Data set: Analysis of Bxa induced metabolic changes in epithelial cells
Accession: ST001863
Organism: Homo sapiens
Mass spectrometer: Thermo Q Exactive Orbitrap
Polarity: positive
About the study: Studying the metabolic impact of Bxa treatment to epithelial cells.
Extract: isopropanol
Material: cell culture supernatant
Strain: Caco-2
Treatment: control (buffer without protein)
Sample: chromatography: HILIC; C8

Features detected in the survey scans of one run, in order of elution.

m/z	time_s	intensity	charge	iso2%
651.005	474	1.9e4	-	-
703.019	474	1.8e4	-	-
687.044	474	3.1e4	-	-
151.991	474	2.8e4	-	-
644.002	474	1.9e4	-	-
755.032	474	1.9e4	-	-
482.325	475	9.9e4	1	-
396.998	475	6.0e4	1	-
576.015	475	4.8e4	-	-
504.307	475	3.6e4	1	-
335.106	475	3.0e4	-	-
520.281	475	2.1e4	-	-
606.585	475	1.7e4	-	-
508.027	475	7.6e4	1	7
202.006	475	6.7e4	-	-
678.073	475	5.8e4	1	14
730.087	475	5.8e4	1	-
567.044	475	4.8e4	1	-
456.014	475	4.3e4	1	16
499.056	475	2.8e4	-	-
610.086	475	2.7e4	1	-
721.115	475	2.4e4	1	-
798.074	475	2.1e4	-	-
789.103	475	1.8e4	1	-
535.096	475	1.9e5	1	-
662.099	475	1.4e5	1	7
578.138	475	1.4e5	1	-
440.040	475	1.3e5	1	7
388.026	475	1.3e5	-	-
551.070	475	1.1e5	1	-
276.997	475	9.6e4	-	-
619.057	475	9.0e4	1	-
483.082	475	8.7e4	1	-
594.112	475	7.7e4	1	-
705.141	475	6.3e4	1	-
386.089	475	5.9e4	-	-
773.129	475	4.0e4	-	-
402.063	475	3.9e4	-	-
228.196	475	3.7e4	1	-
454.077	475	3.1e4	-	-
